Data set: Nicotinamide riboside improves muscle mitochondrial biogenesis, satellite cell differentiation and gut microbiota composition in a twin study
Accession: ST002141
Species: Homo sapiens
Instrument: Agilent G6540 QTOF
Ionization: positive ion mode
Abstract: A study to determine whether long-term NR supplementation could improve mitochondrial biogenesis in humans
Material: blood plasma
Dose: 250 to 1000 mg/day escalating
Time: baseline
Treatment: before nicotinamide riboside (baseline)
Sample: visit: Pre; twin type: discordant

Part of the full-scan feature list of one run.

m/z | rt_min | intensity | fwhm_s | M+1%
267.144 | 0.86 | 7.6e3 | 2 | 14
228.196 | 0.86 | 3.4e3 | 17 | -
490.352 | 0.86 | 2.9e3 | 4 | 32
103.955 | 0.86 | 2.8e3 | 18 | -
314.233 | 0.87 | 5.4e4 | 4 | 20
302.233 | 0.87 | 1.6e4 | 2 | 22
190.144 | 0.87 | 5.5e3 | 2 | -
158.154 | 0.88 | 3.1e3 | 15 | 15
184.170 | 0.89 | 7.8e4 | 3 | 13
124.112 | 0.89 | 3.7e3 | 4 | -
312.217 | 0.90 | 2.2e4 | 3 | 23
160.097 | 0.90 | 1.6e4 | 3 | 8
338.342 | 0.90 | 1.1e4 | 34 | -
336.217 | 0.91 | 2.8e3 | 3 | -
412.286 | 0.91 | 2.5e3 | 3 | -
811.668 | 0.92 | 3.3e4 | 5 | 54
922.010 | 0.92 | 1.8e4 | 17 | 20
813.682 | 0.92 | 1.8e4 | 5 | 38
448.305 | 0.92 | 8.4e3 | 3 | 31
300.215 | 0.92 | 5.9e3 | 4 | 28
156.138 | 0.92 | 5.9e3 | 3 | -
129.102 | 0.92 | 5.8e3 | 3 | -
809.652 | 0.93 | 8.7e3 | 5 | 53
358.259 | 0.93 | 4.8e3 | 4 | 24
799.668 | 0.93 | 3.8e3 | 5 | 46
452.395 | 0.93 | 2.8e3 | 43 | -
288.217 | 0.94 | 5.8e4 | 3 | 17
785.652 | 0.94 | 1.5e4 | 6 | -
787.661 | 0.94 | 4.2e3 | 5 | -
416.336 | 0.94 | 3.3e3 | 3 | -
310.202 | 0.95 | 9.5e4 | 4 | 19
121.051 | 0.95 | 7.5e3 | 18 | 9
190.144 | 0.95 | 5.1e3 | 3 | -
783.634 | 0.95 | 4.5e3 | 6 | -
174.113 | 0.95 | 2.9e3 | 3 | -
150.058 | 0.96 | 3.1e4 | 2 | 7
757.622 | 0.96 | 1.3e4 | 5 | -
86.060 | 0.96 | 1.2e4 | 2 | -
468.389 | 0.96 | 2.8e3 | 44 | 33
276.197 | 0.96 | 2.6e3 | 7 | 21
144.982 | 0.97 | 9.0e3 | 19 | -
116.107 | 0.97 | 5.8e3 | 2 | -
202.180 | 0.97 | 3.9e3 | 3 | -
666.333 | 0.98 | 1.9e4 | 3 | 33
342.185 | 0.98 | 3.1e3 | 4 | 29
356.243 | 0.98 | 2.8e3 | 4 | -
316.155 | 0.99 | 1.8e5 | 3 | 19
199.108 | 0.99 | 5.5e3 | 3 | -
298.144 | 0.99 | 4.4e3 | 3 | 17
729.591 | 1.00 | 5.9e4 | 5 | 42
731.604 | 1.00 | 2.2e4 | 4 | 38
727.574 | 1.00 | 7.2e3 | 5 | 48
388.306 | 1.00 | 5.4e3 | 3 | 25
386.290 | 1.00 | 4.7e3 | 4 | 22
116.071 | 1.00 | 2.5e3 | 4 | -
343.296 | 1.01 | 5.0e3 | 3 | 18
717.589 | 1.01 | 4.3e3 | 5 | 43
725.557 | 1.01 | 3.4e3 | 7 | 47
703.576 | 1.03 | 2.3e5 | 5 | 40
286.202 | 1.05 | 2.3e5 | 3 | 16
61.039 | 1.05 | 2.6e4 | 3 | -
121.072 | 1.05 | 3.7e3 | 3 | -
701.561 | 1.06 | 1.3e5 | 5 | 40
180.066 | 1.06 | 5.0e3 | 2 | 15
689.560 | 1.07 | 1.7e4 | 5 | 46
174.113 | 1.08 | 7.4e3 | 3 | 13
438.379 | 1.08 | 4.6e3 | 155 | -
332.149 | 1.08 | 3.0e3 | 4 | 36
675.544 | 1.09 | 7.8e4 | 4 | 40
673.528 | 1.10 | 2.0e4 | 4 | 44
482.405 | 1.10 | 4.3e3 | 48 | -
414.300 | 1.10 | 3.6e3 | 4 | 32
661.527 | 1.10 | 2.6e3 | 4 | 44
360.275 | 1.11 | 4.7e3 | 3 | 26
220.118 | 1.12 | 6.3e3 | 2 | -
432.311 | 1.12 | 6.2e3 | 4 | 35
142.122 | 1.12 | 5.0e3 | 6 | -
310.311 | 1.12 | 4.0e3 | 37 | -
494.358 | 1.12 | 2.8e3 | 4 | -
647.512 | 1.13 | 9.9e3 | 4 | 35
450.322 | 1.13 | 5.7e3 | 4 | 32
120.065 | 1.14 | 6.0e3 | 4 | -
272.186 | 1.14 | 3.5e3 | 4 | -
284.186 | 1.15 | 7.4e3 | 3 | 21
139.050 | 1.15 | 7.1e3 | 3 | 13
508.376 | 1.16 | 4.2e3 | 5 | 28
334.165 | 1.17 | 5.4e4 | 4 | 19
260.186 | 1.17 | 2.1e4 | 3 | 12
192.160 | 1.17 | 1.8e4 | 4 | 11
506.360 | 1.19 | 6.0e3 | 4 | 26
103.955 | 1.19 | 2.5e3 | 17 | -
568.339 | 1.20 | 3.0e4 | 4 | 34
570.353 | 1.20 | 9.9e3 | 4 | 30
146.980 | 1.20 | 4.0e3 | 17 | -
544.340 | 1.21 | 4.9e4 | 4 | 32
494.360 | 1.21 | 3.0e3 | 4 | 31
546.355 | 1.22 | 3.0e4 | 4 | 28
408.368 | 1.22 | 2.5e3 | 43 | -
524.372 | 1.23 | 2.9e5 | 4 | 26
1047.734 | 1.23 | 5.9e3 | 3 | 47
1067.702 | 1.23 | 2.8e3 | 4 | 53
522.357 | 1.24 | 2.6e5 | 4 | 25
480.346 | 1.24 | 5.8e4 | 4 | 27
1045.720 | 1.24 | 8.4e3 | 3 | 56
542.325 | 1.25 | 3.9e4 | 4 | 32
1043.703 | 1.25 | 4.6e3 | 4 | 58
510.355 | 1.26 | 1.5e4 | 4 | 28
592.470 | 1.26 | 2.6e3 | 4 | 42
118.123 | 1.27 | 5.4e3 | 2 | -
1042.690 | 1.27 | 2.5e3 | 6 | -
520.341 | 1.28 | 3.4e5 | 4 | 25
302.139 | 1.29 | 1.1e5 | 3 | 18
1015.672 | 1.29 | 3.3e4 | 3 | 54
552.401 | 1.29 | 4.9e3 | 4 | 32
284.128 | 1.29 | 4.2e3 | 3 | -
496.341 | 1.30 | 1.4e6 | 3 | 26
991.674 | 1.30 | 1.0e5 | 3 | 50
184.074 | 1.30 | 2.1e4 | 4 | -
332.244 | 1.30 | 1.1e4 | 3 | 19
478.329 | 1.30 | 5.2e3 | 4 | 26
534.296 | 1.30 | 4.1e3 | 4 | 28
1063.672 | 1.31 | 2.9e4 | 3 | 59
518.323 | 1.31 | 1.9e4 | 4 | 28
550.386 | 1.31 | 1.4e4 | 4 | 35
1013.656 | 1.31 | 3.1e3 | 3 | 55
568.341 | 1.32 | 2.8e5 | 3 | 30
1135.671 | 1.32 | 3.5e3 | 2 | 65
494.324 | 1.33 | 2.4e4 | 4 | 26
1019.704 | 1.33 | 1.6e4 | 3 | 52
1039.671 | 1.33 | 1.2e4 | 3 | 63
1111.671 | 1.33 | 5.4e3 | 2 | 62
538.387 | 1.33 | 4.6e3 | 4 | 29
1087.672 | 1.33 | 3.4e3 | 7 | 62
544.341 | 1.34 | 2.9e5 | 4 | 29
1091.702 | 1.34 | 9.7e3 | 3 | 57
1089.686 | 1.34 | 3.5e3 | 6 | 62
1067.702 | 1.35 | 1.9e4 | 4 | 57
289.047 | 1.35 | 1.2e4 | 5 | 15
482.324 | 1.35 | 7.3e3 | 4 | 24
158.104 | 1.35 | 4.0e3 | 5 | -
59.060 | 1.35 | 4.0e3 | 4 | -
114.066 | 1.36 | 2.2e6 | 4 | 5
227.126 | 1.36 | 1.1e6 | 3 | 10
546.355 | 1.36 | 1.2e5 | 5 | 29
1047.735 | 1.36 | 4.9e4 | 4 | 50
86.071 | 1.36 | 9.8e3 | 4 | -
524.372 | 1.37 | 1.4e6 | 4 | 27
199.155 | 1.37 | 7.0e3 | 2 | -
506.360 | 1.37 | 2.6e3 | 4 | 32
1045.720 | 1.39 | 8.5e4 | 3 | 50
86.096 | 1.39 | 7.2e3 | 3 | -
158.154 | 1.39 | 4.3e3 | 4 | -
522.356 | 1.40 | 1.7e6 | 4 | 26
542.325 | 1.40 | 2.7e5 | 4 | 28
246.171 | 1.40 | 4.6e4 | 4 | 15
1065.688 | 1.40 | 2.5e4 | 3 | 53
1043.705 | 1.41 | 7.7e4 | 3 | 55
1063.672 | 1.41 | 2.2e4 | 3 | 59
1031.702 | 1.41 | 6.3e3 | 3 | 56
510.356 | 1.42 | 1.1e5 | 4 | 25
1041.689 | 1.42 | 9.1e4 | 2 | 48
468.309 | 1.42 | 2.5e4 | 4 | 29
1061.657 | 1.42 | 1.5e4 | 2 | 53
280.155 | 1.42 | 1.3e4 | 3 | 18
1029.689 | 1.42 | 1.0e4 | 3 | 54
585.270 | 1.42 | 4.0e3 | 3 | 38
987.640 | 1.42 | 3.0e3 | 3 | 47
520.341 | 1.43 | 2.3e6 | 3 | 27
1039.676 | 1.43 | 1.2e5 | 2 | 53
318.170 | 1.43 | 3.0e4 | 3 | 20
502.330 | 1.43 | 3.5e3 | 3 | 26
558.295 | 1.43 | 2.6e3 | 4 | -
1015.677 | 1.44 | 3.8e5 | 3 | 54
508.341 | 1.44 | 1.5e4 | 2 | -
1037.657 | 1.44 | 1.2e4 | 4 | 60
1005.691 | 1.44 | 9.5e3 | 3 | 53
1535.006 | 1.44 | 2.9e3 | 3 | 72
1511.006 | 1.45 | 7.6e3 | 3 | 76
166.063 | 1.45 | 3.4e3 | 5 | -
496.341 | 1.46 | 7.6e6 | 4 | 26
991.676 | 1.46 | 1.0e6 | 3 | 52
184.074 | 1.46 | 2.9e4 | 5 | 5
508.374 | 1.46 | 1.8e4 | 4 | 28
1487.007 | 1.46 | 1.7e4 | 3 | 82
125.000 | 1.46 | 4.8e3 | 6 | -
1003.697 | 1.46 | 4.8e3 | 4 | -
258.110 | 1.46 | 2.7e3 | 5 | 15
313.274 | 1.46 | 2.6e3 | 4 | 29
478.330 | 1.47 | 1.3e4 | 4 | 29
534.296 | 1.47 | 7.1e3 | 6 | 30
142.086 | 1.47 | 2.8e3 | 7 | -
518.324 | 1.48 | 8.9e4 | 4 | 30
1013.657 | 1.48 | 2.3e4 | 4 | 51
989.657 | 1.49 | 3.9e4 | 4 | 50
494.325 | 1.50 | 2.5e5 | 4 | 24
516.307 | 1.50 | 3.9e3 | 4 | 21
482.326 | 1.51 | 1.1e5 | 3 | 23
202.181 | 1.51 | 1.5e4 | 3 | 13
977.658 | 1.51 | 1.1e4 | 4 | 60
508.342 | 1.51 | 9.9e3 | 3 | 33
492.309 | 1.53 | 2.5e3 | 4 | 28
137.046 | 1.54 | 8.0e4 | 3 | 7
266.139 | 1.54 | 9.8e3 | 4 | 13
250.105 | 1.54 | 4.0e3 | 3 | -
286.104 | 1.54 | 3.1e3 | 3 | -
154.061 | 1.54 | 2.5e3 | 3 | -
284.295 | 1.55 | 2.8e3 | 107 | -
247.145 | 1.57 | 3.7e5 | 3 | 15
468.310 | 1.57 | 2.3e5 | 3 | 23
188.071 | 1.57 | 2.9e4 | 3 | 14
60.081 | 1.57 | 9.8e3 | 3 | -
963.642 | 1.57 | 6.5e3 | 4 | 44
146.060 | 1.57 | 3.4e3 | 4 | -
490.291 | 1.58 | 6.3e3 | 4 | 25
935.609 | 1.58 | 3.2e3 | 3 | 56
244.155 | 1.58 | 2.7e3 | 3 | 17
143.073 | 1.58 | 2.6e3 | 3 | -
257.150 | 1.63 | 2.7e3 | 4 | -
151.144 | 1.64 | 2.2e5 | 3 | 7
76.076 | 1.64 | 9.5e4 | 3 | 3
166.073 | 1.64 | 9.4e3 | 3 | 8
258.109 | 1.65 | 2.9e3 | 3 | -
304.212 | 1.68 | 1.9e4 | 4 | 22
468.389 | 1.68 | 2.5e3 | 100 | -
143.118 | 1.69 | 4.1e3 | 4 | -
232.155 | 1.72 | 8.0e4 | 4 | 12
181.053 | 1.72 | 5.7e3 | 3 | -
526.293 | 1.73 | 7.8e3 | 4 | 35
310.311 | 1.75 | 3.7e3 | 97 | -
502.292 | 1.76 | 3.8e3 | 5 | 33
482.325 | 1.79 | 3.2e3 | 4 | -
540.366 | 1.79 | 2.9e3 | 4 | 26
512.335 | 1.80 | 3.2e3 | 6 | 26
500.275 | 1.81 | 2.5e3 | 8 | -
134.117 | 1.84 | 4.8e3 | 4 | -
312.131 | 1.86 | 3.4e3 | 4 | 14
160.134 | 1.87 | 4.5e5 | 4 | 9
142.123 | 1.87 | 2.9e4 | 4 | -
143.108 | 1.87 | 5.6e3 | 5 | -
478.293 | 1.88 | 4.8e3 | 4 | 28
271.093 | 1.89 | 5.3e3 | 4 | 16
199.083 | 1.90 | 2.5e3 | 4 | -
454.293 | 1.92 | 3.4e3 | 4 | 26
240.102 | 1.92 | 2.6e3 | 5 | 18
304.155 | 1.94 | 1.4e5 | 4 | 17
286.144 | 1.94 | 5.5e3 | 4 | 19
310.165 | 1.96 | 4.5e3 | 4 | 22
548.274 | 1.98 | 1.0e4 | 4 | 34
1051.578 | 1.98 | 3.3e3 | 3 | 58
526.293 | 1.99 | 4.7e4 | 4 | 29
502.292 | 2.02 | 2.4e4 | 4 | 25
524.275 | 2.02 | 6.1e3 | 4 | 31
243.134 | 2.03 | 2.8e3 | 5 | 17
534.316 | 2.05 | 2.7e3 | 5 | 22
512.335 | 2.06 | 2.3e4 | 7 | 29
504.306 | 2.06 | 6.8e3 | 4 | 27
482.324 | 2.07 | 1.4e4 | 4 | 27
500.276 | 2.09 | 1.3e4 | 9 | 30
480.308 | 2.09 | 1.1e4 | 4 | 29
130.050 | 2.09 | 7.5e3 | 4 | 10
424.244 | 2.09 | 4.2e3 | 5 | 26
522.258 | 2.09 | 3.6e3 | 4 | 26
248.093 | 2.09 | 2.7e3 | 4 | 14
265.119 | 2.10 | 1.9e5 | 4 | 14
287.101 | 2.10 | 6.3e4 | 5 | 14
309.156 | 2.10 | 2.1e4 | 5 | -
551.211 | 2.10 | 1.6e4 | 4 | 30
303.074 | 2.10 | 8.6e3 | 5 | 19
310.164 | 2.10 | 4.2e3 | 4 | -
478.293 | 2.16 | 3.8e4 | 4 | 27
955.579 | 2.16 | 2.6e3 | 3 | 58
228.196 | 2.17 | 2.8e3 | 103 | 19
338.342 | 2.20 | 5.0e3 | 106 | 34
454.293 | 2.21 | 1.9e4 | 4 | 28
476.276 | 2.21 | 8.4e3 | 4 | 19
151.096 | 2.21 | 2.5e3 | 33 | -
130.159 | 2.22 | 3.2e3 | 100 | -
130.061 | 2.23 | 3.9e3 | 4 | -
160.134 | 2.25 | 1.7e5 | 4 | 9
218.139 | 2.25 | 7.5e4 | 4 | 12
103.955 | 2.29 | 3.1e3 | 100 | -
137.071 | 2.39 | 7.1e3 | 4 | -
121.051 | 2.43 | 8.7e3 | 83 | -
146.980 | 2.55 | 4.2e3 | 104 | -
350.326 | 2.56 | 2.5e3 | 107 | -
276.183 | 2.58 | 3.2e3 | 4 | 13
279.171 | 2.59 | 8.3e4 | 4 | 17
118.086 | 2.63 | 4.9e3 | 99 | -
335.067 | 2.79 | 1.3e4 | 5 | 20
357.123 | 2.79 | 3.2e3 | 5 | 27
313.085 | 2.80 | 1.6e4 | 5 | 18
394.353 | 2.80 | 4.4e3 | 109 | -
198.128 | 2.81 | 2.8e3 | 108 | -
158.118 | 2.83 | 4.9e3 | 5 | 13
627.535 | 2.85 | 2.7e3 | 5 | -
144.982 | 2.90 | 8.5e3 | 104 | -
231.171 | 3.08 | 2.9e4 | 5 | 12
84.911 | 3.14 | 5.8e3 | 5 | -
204.124 | 3.22 | 9.0e5 | 5 | 9
85.028 | 3.22 | 2.7e3 | 5 | -
145.050 | 3.23 | 2.9e3 | 5 | -
242.080 | 3.28 | 4.2e3 | 5 | -
542.731 | 3.29 | 6.3e3 | 7 | -
710.653 | 3.29 | 3.2e3 | 7 | -
964.536 | 3.30 | 2.9e3 | 7 | -
962.537 | 3.30 | 2.8e3 | 7 | -
544.729 | 3.31 | 3.1e3 | 7 | -
1300.381 | 3.31 | 2.6e3 | 6 | 32
79.990 | 3.32 | 4.2e4 | 9 | 3
458.770 | 3.32 | 4.7e3 | 8 | 10
878.576 | 3.32 | 3.3e3 | 7 | 26
794.614 | 3.32 | 3.0e3 | 7 | -
1048.497 | 3.32 | 2.8e3 | 7 | 36
626.692 | 3.33 | 3.3e3 | 7 | 10
122.925 | 3.34 | 4.7e4 | 6 | 1
206.886 | 3.34 | 1.4e4 | 6 | 3
1132.457 | 3.34 | 2.6e3 | 6 | 34
290.848 | 3.35 | 1.7e4 | 7 | 4
81.988 | 3.36 | 4.2e3 | 8 | -
196.074 | 3.37 | 3.7e3 | 4 | -
158.118 | 3.40 | 7.0e3 | 5 | 12
121.051 | 3.41 | 4.7e3 | 4 | 7
112.896 | 3.43 | 2.2e4 | 5 | -
262.759 | 3.43 | 3.3e3 | 12 | -
336.691 | 3.43 | 3.1e3 | 12 | -
186.828 | 3.43 | 2.7e3 | 5 | -
338.342 | 3.54 | 3.9e4 | 7 | 24
922.010 | 3.54 | 1.4e4 | 13 | 19
173.093 | 3.54 | 3.2e3 | 7 | -
114.893 | 3.55 | 9.5e3 | 10 | -
158.067 | 3.55 | 2.6e3 | 9 | -
79.990 | 3.57 | 3.4e3 | 29 | -
146.118 | 3.60 | 2.0e4 | 7 | 9
382.379 | 3.63 | 6.0e3 | 10 | 29
482.405 | 3.63 | 3.9e3 | 72 | -
323.053 | 3.64 | 3.7e3 | 5 | 18
302.124 | 3.64 | 2.7e3 | 6 | 21
284.295 | 3.70 | 3.2e3 | 42 | -
131.118 | 3.71 | 2.9e3 | 5 | -
290.139 | 3.75 | 1.1e4 | 6 | 16
286.129 | 3.77 | 7.6e3 | 6 | 16
394.353 | 3.77 | 3.9e3 | 64 | -
132.102 | 3.78 | 3.2e3 | 7 | 14
526.431 | 3.79 | 3.2e3 | 70 | -
310.311 | 3.80 | 3.1e3 | 50 | -
262.165 | 3.80 | 2.7e3 | 6 | -
438.379 | 3.84 | 4.1e3 | 70 | -
144.102 | 3.86 | 5.4e4 | 5 | 9
175.108 | 3.88 | 2.9e3 | 7 | 17
121.051 | 3.93 | 8.6e3 | 45 | 9
130.159 | 3.93 | 3.3e3 | 32 | -
290.139 | 3.97 | 3.5e3 | 6 | 26
198.128 | 3.97 | 2.8e3 | 67 | -
178.087 | 4.01 | 2.8e3 | 6 | 15
118.086 | 4.06 | 1.6e6 | 6 | 5
235.165 | 4.06 | 2.4e4 | 3 | 14
156.042 | 4.06 | 7.2e3 | 5 | -
140.068 | 4.06 | 3.0e3 | 6 | 13
59.073 | 4.07 | 9.6e3 | 6 | 6
162.124 | 4.07 | 7.7e3 | 6 | 9
58.065 | 4.07 | 6.1e3 | 6 | -
176.140 | 4.07 | 5.5e3 | 6 | 19
175.072 | 4.18 | 2.9e3 | 4 | 12
130.086 | 4.21 | 8.2e4 | 4 | 8
84.081 | 4.22 | 4.3e3 | 4 | -
166.087 | 4.24 | 3.2e5 | 4 | 9
120.081 | 4.24 | 4.9e4 | 4 | 10
246.109 | 4.24 | 3.7e3 | 4 | -
132.102 | 4.32 | 4.4e5 | 4 | 6
86.096 | 4.32 | 7.3e4 | 4 | 6
186.113 | 4.32 | 3.6e3 | 4 | -
202.119 | 4.33 | 6.5e3 | 6 | 15
144.081 | 4.35 | 4.1e3 | 4 | -
132.081 | 4.35 | 3.7e3 | 4 | -
227.079 | 4.35 | 2.8e3 | 3 | -
205.098 | 4.36 | 3.9e5 | 4 | 13
188.071 | 4.36 | 1.1e5 | 4 | 13
243.054 | 4.36 | 1.2e4 | 3 | 11
159.092 | 4.36 | 8.7e3 | 4 | 11
146.060 | 4.36 | 8.2e3 | 4 | -
409.187 | 4.36 | 4.0e3 | 3 | 29
118.065 | 4.36 | 3.3e3 | 4 | 13
143.073 | 4.36 | 3.2e3 | 4 | -
130.065 | 4.36 | 2.5e3 | 3 | -
209.093 | 4.37 | 1.3e4 | 4 | 11
176.129 | 4.37 | 2.6e3 | 4 | -
130.086 | 4.42 | 6.2e3 | 3 | -
195.123 | 4.43 | 2.5e3 | 45 | -
144.102 | 4.44 | 1.6e4 | 4 | 10
229.155 | 4.45 | 1.6e4 | 5 | 15
130.159 | 4.47 | 2.7e3 | 27 | -
148.097 | 4.50 | 2.7e4 | 4 | 8
144.982 | 4.50 | 6.3e3 | 50 | -
202.118 | 4.50 | 3.7e3 | 5 | 11
162.113 | 4.52 | 2.9e3 | 4 | -
138.055 | 4.54 | 5.6e5 | 4 | 7
132.102 | 4.54 | 2.6e5 | 3 | 6
86.096 | 4.54 | 5.0e4 | 3 | 5
248.150 | 4.54 | 6.1e3 | 5 | 15
194.118 | 4.59 | 3.5e3 | 29 | -
